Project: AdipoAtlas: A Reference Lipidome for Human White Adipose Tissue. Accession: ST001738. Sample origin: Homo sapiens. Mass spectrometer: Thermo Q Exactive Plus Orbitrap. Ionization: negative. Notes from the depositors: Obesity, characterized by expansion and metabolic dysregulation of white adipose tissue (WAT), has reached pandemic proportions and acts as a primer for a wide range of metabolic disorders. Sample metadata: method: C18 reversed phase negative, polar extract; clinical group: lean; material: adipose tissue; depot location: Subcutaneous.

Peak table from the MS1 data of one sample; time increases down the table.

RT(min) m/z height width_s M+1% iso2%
1.39 263.877 7.7e4 10 - -
1.39 236.929 3.6e4 17 - -
1.40 300.963 6.5e5 9 - -
1.40 302.961 4.6e5 9 - -
1.40 152.035 2.4e5 10 - -
1.40 336.859 9.5e4 37 - -
1.40 353.160 5.0e4 10 - -
1.41 310.992 1.7e5 9 - -
1.41 269.000 8.1e4 10 - -
1.41 204.064 3.7e4 7 - -
1.42 146.923 1.2e5 48 - -
1.42 326.830 3.5e4 20 - -
1.43 169.087 2.6e5 22 12 -
1.43 199.134 1.6e5 9 15 -
1.43 237.070 1.3e5 10 - -
1.43 304.958 1.0e5 9 - -
1.43 301.966 8.6e4 8 - -
1.43 280.072 8.5e4 13 - -
1.43 217.144 6.6e4 13 - -
1.43 159.887 6.6e4 13 - -
1.43 125.097 6.6e4 18 - -
1.43 303.964 5.2e4 9 - -
1.43 329.233 5.1e4 11 - -
1.43 191.932 4.7e4 114 - -
1.43 443.830 4.6e4 18 - -
1.43 400.859 4.3e4 10 - -
1.43 215.868 8.3e5 50 3 -
1.43 199.899 9.3e4 46 - -
1.43 288.936 4.3e4 12 - -
1.43 190.888 3.6e4 31 - -
1.44 171.102 4.0e5 21 11 -
1.45 187.134 1.0e5 23 - -
1.45 153.912 3.8e4 44 - -
1.46 231.917 3.6e4 51 - -
1.46 264.872 3.5e4 51 - -
1.47 115.076 5.4e4 8 - -
1.47 135.902 3.9e4 74 - -
1.49 225.897 6.1e5 51 5 32
1.49 187.873 1.2e5 46 - -
1.49 189.870 7.9e4 50 - -
